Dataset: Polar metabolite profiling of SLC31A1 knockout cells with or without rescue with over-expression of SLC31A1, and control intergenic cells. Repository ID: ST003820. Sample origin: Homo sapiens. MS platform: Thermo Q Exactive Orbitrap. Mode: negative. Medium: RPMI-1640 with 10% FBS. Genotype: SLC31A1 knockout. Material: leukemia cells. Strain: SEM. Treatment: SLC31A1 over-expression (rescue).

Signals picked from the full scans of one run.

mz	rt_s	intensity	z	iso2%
752.972	414	3.8e6	1	20
274.000	416	2.4e7	1	10
230.010	416	7.4e6	1	11
123.999	416	6.1e6	1	5
141.031	416	5.0e6	-	-
191.020	416	4.5e6	-	-
593.960	417	7.9e6	1	10
161.009	422	3.6e7	-	-
99.009	422	2.3e7	-	-
116.072	422	4.6e6	-	-
126.905	424	5.9e6	-	-
75.009	425	4.8e7	-	-
323.026	425	6.4e6	1	3
245.011	426	1.3e7	1	2
257.981	427	3.4e7	1	15
331.012	427	3.2e7	1	-
330.015	427	7.7e6	-	-
158.014	427	6.6e6	1	17
122.085	427	5.1e6	-	-
556.982	427	4.3e6	1	10
138.986	427	4.0e6	-	-
116.072	430	1.0e7	1	-
331.012	439	4.2e6	-	-
350.975	439	3.7e6	-	-
171.041	440	1.1e7	1	-
333.019	441	2.0e7	1	2
289.029	441	1.0e7	1	4
152.996	441	4.6e6	-	-
242.028	442	4.2e6	-	-
153.997	443	3.9e7	-	-
114.056	444	3.2e7	1	1
105.019	456	6.2e7	-	-
249.042	456	4.6e6	1	2
180.067	457	8.4e6	1	-
190.094	457	6.0e6	-	-
253.002	460	4.1e6	1	4
208.993	460	4.0e6	1	5
219.032	462	2.4e8	1	1
105.019	462	1.9e8	1	1
218.035	462	5.8e7	-	-
257.982	464	2.0e7	-	-
458.903	475	3.8e6	1	52
133.014	475	3.6e6	-	-
153.997	476	4.9e7	-	-
94.981	476	2.8e7	-	-
257.982	476	2.2e7	1	16
790.938	476	1.7e7	1	22
362.993	476	4.2e6	1	-
275.013	476	4.1e6	1	3
130.015	476	4.0e6	-	-
625.950	480	4.6e6	-	-
190.036	480	4.5e6	1	-
153.997	484	3.5e7	-	-
286.919	489	3.5e6	1	-
94.981	494	3.0e7	-	-
305.032	500	7.8e6	-	-
373.070	502	4.2e6	1	-
133.014	502	3.9e7	-	-
201.052	502	2.4e7	1	1
345.075	503	4.9e6	1	4
245.043	505	1.1e7	1	2
103.004	507	3.3e7	-	-
339.074	507	8.9e6	1	4
96.970	507	4.4e6	-	-
309.063	508	9.6e7	-	-
308.067	508	2.5e7	-	-
165.040	510	1.3e8	1	2
75.009	510	4.6e6	-	-
135.030	512	5.0e8	1	1
279.053	515	5.3e8	1	2
307.048	515	3.4e8	1	2
278.057	515	1.4e8	-	-
306.052	515	8.2e7	-	-
337.058	515	3.8e7	1	3
336.062	515	1.0e7	-	-
310.067	515	9.6e6	1	-
98.967	515	7.3e6	-	-
263.058	515	7.1e6	1	-
233.047	516	4.5e6	1	-
335.043	516	8.1e7	1	2
277.037	516	7.6e7	1	5
334.047	516	2.2e7	-	-
96.970	516	2.0e7	-	-
276.041	516	1.8e7	-	-
305.032	517	2.6e7	1	-
304.036	517	6.5e6	-	-
295.048	517	4.3e6	1	-
323.043	517	3.9e6	1	-
383.027	517	3.6e6	1	-
163.025	518	2.2e8	1	1
133.014	518	1.1e8	1	1
103.004	518	9.9e7	1	1
141.031	518	9.6e6	1	-
323.079	518	4.4e6	1	-
239.004	519	2.6e7	1	3
266.999	519	1.7e7	1	4
201.052	519	1.4e7	1	-
320.998	519	1.1e7	1	7
316.981	519	7.8e6	-	-
344.976	519	6.5e6	1	-
269.014	519	6.3e6	1	7
316.991	519	6.3e6	1	14
238.007	519	6.2e6	-	-
229.976	519	5.5e6	-	-
101.024	519	4.0e6	-	-
266.002	519	3.9e6	-	-
351.074	519	3.9e6	1	-
235.992	519	3.8e6	-	-
394.965	521	1.7e8	1	8
306.985	521	1.5e7	1	9
182.009	521	1.1e7	-	-
145.014	523	4.5e7	1	-
190.036	523	2.3e7	-	-
236.988	523	1.1e7	-	-
319.006	524	4.1e6	1	-
312.908	524	4.0e6	1	42
87.009	526	5.5e6	-	-
94.925	526	4.7e6	-	-
85.030	526	3.9e6	-	-
286.912	527	1.1e7	-	-
232.925	527	7.8e6	-	-
198.954	527	7.5e6	-	-
99.009	527	5.3e6	-	-
208.935	529	3.0e7	-	-
210.932	529	1.2e7	-	-
92.928	529	7.4e6	-	-
162.842	529	6.3e6	-	-
164.840	529	6.1e6	-	-
172.958	529	4.0e6	-	-
138.020	529	3.9e6	-	-
288.909	530	5.0e6	-	-
215.033	531	7.9e7	1	33
129.019	531	6.7e7	1	-
154.062	531	2.4e7	1	-
191.020	531	2.3e7	1	2
118.051	531	2.3e7	1	-
163.073	531	1.7e7	-	-
308.099	531	1.5e7	1	2
272.089	531	1.3e7	1	-
371.019	531	7.8e6	1	5
123.061	531	4.8e6	-	-
331.072	532	1.4e8	1	4
231.062	532	1.9e7	1	-
334.076	532	7.5e6	1	-
132.868	532	4.6e6	-	-
213.982	532	4.2e6	-	-
161.009	534	7.9e7	1	2
99.009	534	1.3e7	1	-
269.014	534	1.2e7	1	3
89.024	534	1.1e7	-	-
117.019	534	6.9e6	-	-
71.014	534	5.3e6	-	-
115.004	534	3.6e6	-	-
353.090	535	6.5e6	1	-
379.033	535	4.2e6	1	-
165.040	535	2.6e8	1	1
87.009	535	9.1e7	1	-
168.012	535	6.7e7	1	4
134.895	535	4.3e7	-	-
255.992	535	3.2e7	1	5
335.043	535	2.1e7	1	3
195.051	535	2.1e7	1	-
337.059	535	1.7e7	1	-
365.053	535	1.6e7	1	2
136.892	535	1.4e7	-	-
292.072	535	1.4e7	1	31
309.063	535	1.3e7	1	2
242.080	535	1.1e7	1	2
307.048	535	7.7e6	1	-
212.002	535	6.9e6	1	-
179.020	535	6.2e6	1	-
351.038	535	6.0e6	1	12
265.037	535	5.4e6	1	-
291.969	535	4.6e6	1	38
334.047	535	4.5e6	-	-
367.032	535	4.0e6	1	-
191.037	535	3.8e6	-	-
364.057	535	3.7e6	-	-
336.062	535	3.7e6	-	-
308.067	535	3.7e6	-	-
353.053	537	3.2e7	1	-
352.057	537	7.7e6	-	-
135.895	537	4.8e6	1	35
197.808	539	3.9e6	-	-
369.085	540	1.3e7	1	4
171.006	540	3.5e6	-	-
339.074	541	2.3e8	1	3
338.078	541	5.8e7	-	-
88.040	543	4.3e6	-	-
94.981	550	2.7e7	-	-
139.984	550	5.8e6	-	-
145.062	554	3.8e7	-	-
134.895	556	6.5e6	-	-
171.041	556	4.8e6	1	-
662.103	559	4.9e6	1	-
96.970	559	4.9e6	-	-
540.055	559	4.2e6	1	4
130.999	559	4.0e6	1	-
217.035	561	1.5e7	1	2
218.067	561	4.2e6	1	-
94.981	562	3.6e7	-	-
456.087	562	7.1e6	1	9
124.007	564	6.4e7	1	5
94.981	567	3.6e7	-	-
153.997	567	3.6e7	-	-
131.046	569	1.7e7	1	-
188.056	572	2.2e7	1	-
161.045	572	7.7e6	1	-
494.891	576	6.1e6	1	11
94.981	577	3.5e7	-	-
116.929	578	3.5e6	-	-
194.906	580	2.2e7	-	-
229.976	580	6.9e6	1	4
272.883	580	6.2e6	-	-
329.902	580	4.2e6	1	4
129.019	582	5.1e6	-	-
138.020	582	3.5e6	-	-
153.997	583	4.6e7	-	-
106.996	583	6.0e6	-	-
87.009	583	4.3e6	-	-
123.999	583	3.7e6	1	6
297.912	586	8.6e6	-	-
104.035	586	4.7e6	-	-
214.049	588	1.8e7	1	-
74.025	588	5.3e6	-	-
128.035	590	6.6e7	-	-
218.035	590	3.5e6	-	-
168.043	591	7.8e6	-	-
152.060	591	4.1e6	-	-
244.059	592	1.6e7	1	-
329.112	592	7.9e6	1	2
146.046	593	4.6e8	1	1
174.041	593	2.5e8	1	1
96.970	593	2.7e7	-	-
182.059	593	2.6e7	1	-
102.056	593	2.6e7	1	-
130.051	593	1.4e7	1	-
315.081	593	4.3e6	1	-
168.028	593	4.0e6	-	-
129.039	594	4.0e6	-	-
218.067	596	1.0e7	1	-
132.030	601	1.2e7	1	-
137.041	601	4.2e6	-	-
75.009	602	4.2e6	-	-
503.055	604	1.0e8	1	8
304.061	604	2.4e7	1	4
506.058	604	6.6e6	-	-
153.997	604	6.0e7	-	-
494.891	607	4.1e6	-	-
171.006	607	2.2e7	1	-
221.030	607	5.3e6	1	-
270.932	608	7.8e6	-	-
426.023	609	1.6e7	1	4
194.906	612	1.2e7	-	-
164.056	614	7.5e6	1	-
277.943	615	1.1e8	-	-
117.019	615	6.7e6	-	-
279.939	616	9.1e6	1	2
153.997	617	4.1e7	-	-
116.929	617	3.9e6	-	-
272.883	617	3.8e6	-	-
278.947	618	8.0e6	1	10
606.075	618	2.2e7	1	5
147.030	620	3.8e7	1	1
146.046	622	5.6e6	-	-
87.009	623	5.2e6	-	-
101.024	623	3.6e6	-	-
94.981	625	3.1e7	-	-
111.009	625	3.9e6	-	-
209.030	628	5.4e6	1	-
290.945	628	3.8e6	1	2
408.047	628	3.6e6	-	-
391.033	629	1.2e7	1	4
228.944	629	6.7e6	-	-
94.981	630	3.2e7	-	-
191.020	630	3.0e7	1	1
129.019	630	2.4e7	1	-
409.043	630	1.5e7	1	4
87.009	630	7.5e6	-	-
427.054	630	4.5e6	1	-
407.028	633	3.4e7	1	-
145.014	633	2.2e7	1	1
425.039	633	1.7e7	1	-
75.009	633	1.6e7	1	-
406.032	633	8.3e6	-	-
424.042	634	4.2e6	-	-
101.024	634	1.2e7	1	-
423.023	636	4.4e7	1	-
163.025	636	3.3e7	1	1
207.015	636	2.6e7	1	2
244.939	636	1.4e7	-	-
422.027	636	1.1e7	-	-
306.940	636	1.0e7	1	2
153.997	644	3.7e7	-	-
105.019	644	3.3e7	-	-
245.971	644	2.5e7	1	4
377.017	645	1.3e7	1	-
395.027	645	7.9e6	1	4
96.970	646	1.0e7	-	-
276.929	647	1.1e7	1	3
363.002	652	2.5e8	1	3
105.019	652	8.7e7	1	1
362.005	652	6.1e7	-	-
177.004	652	1.5e7	-	-
318.015	653	1.6e7	-	-
133.014	654	9.6e7	1	1
319.011	654	6.5e7	1	3
115.004	654	1.3e7	1	-
275.022	654	7.2e6	1	3
168.991	654	6.4e6	-	-
247.027	654	3.6e6	1	-
179.056	655	6.7e7	1	1
349.022	655	9.9e6	1	3
291.017	655	3.9e6	1	-
161.045	655	3.7e6	1	-
365.053	657	2.3e7	1	3
364.057	657	6.2e6	-	-
263.475	663	1.0e7	2	-
545.969	663	4.3e6	1	16
505.989	664	8.2e7	1	3
527.958	665	2.2e7	1	15
426.022	665	4.4e6	1	-
237.025	665	3.6e6	1	-
75.009	666	3.9e6	-	-
392.016	668	2.0e7	-	-
379.033	668	3.5e6	-	-
393.012	668	8.3e7	1	3
377.017	668	7.3e6	1	3
191.020	670	3.6e6	1	-
565.048	671	1.3e7	1	5
423.023	673	3.3e8	1	4
135.030	673	1.8e8	1	1
422.027	673	8.1e7	-	-
207.014	674	3.9e7	1	-
276.929	684	8.4e6	-	-
303.083	685	3.6e6	-	-
261.948	692	5.0e7	1	9
237.025	697	8.2e6	1	2
118.999	698	2.3e7	1	1
335.006	698	1.4e7	1	3
306.940	698	1.1e7	1	3
194.906	705	9.5e6	-	-
272.883	705	4.7e6	-	-
123.999	705	4.3e6	-	-
297.912	707	4.3e6	-	-
153.997	708	5.1e7	-	-
94.981	708	3.0e7	-	-
128.035	708	1.5e7	-	-
330.960	708	8.9e6	1	6
106.996	708	7.3e6	-	-
252.983	709	1.4e7	1	4
313.004	709	6.4e6	1	3
360.971	710	9.8e6	1	6
365.017	710	8.8e6	1	3
87.009	710	5.6e6	-	-
123.999	710	4.3e6	1	-
281.997	711	7.6e6	-	-
282.993	711	3.2e7	1	3
149.009	711	1.6e7	1	2
395.027	711	5.7e6	1	-
88.988	715	3.9e7	-	-
337.022	715	3.6e7	1	3
367.033	715	2.8e7	1	3
179.020	715	2.0e7	1	1
307.011	715	1.6e7	1	2
336.026	715	8.9e6	-	-
165.040	715	8.4e6	1	-
366.036	715	7.3e6	-	-
209.030	715	4.6e6	1	-
306.015	715	4.1e6	-	-
397.043	716	6.1e6	1	4
611.145	716	4.9e6	-	-
117.019	716	4.2e6	1	-
277.001	719	2.6e7	1	2
276.004	719	6.5e6	-	-
233.011	719	4.1e6	1	1
88.988	721	1.4e8	1	1
220.939	721	3.4e7	1	3
298.917	721	1.8e7	-	-
148.955	721	7.4e6	-	-
132.995	721	3.7e6	-	-
282.957	722	4.4e6	1	5
94.981	724	2.6e7	-	-
210.972	724	1.1e7	-	-
270.939	724	7.1e6	-	-
288.950	725	1.8e7	-	-
287.953	726	4.4e6	-	-
482.962	727	2.0e7	1	4
504.930	727	5.5e6	1	14
88.988	728	7.9e7	-	-
153.997	728	4.7e7	-	-
204.999	731	4.5e6	1	-
96.960	732	5.8e6	-	-
194.927	732	3.5e6	-	-
235.009	734	4.4e6	-	-
173.009	736	8.3e6	1	-
129.019	736	5.9e6	1	-
94.981	737	3.0e7	-	-
372.971	737	1.2e7	1	6
294.993	737	1.0e7	1	3
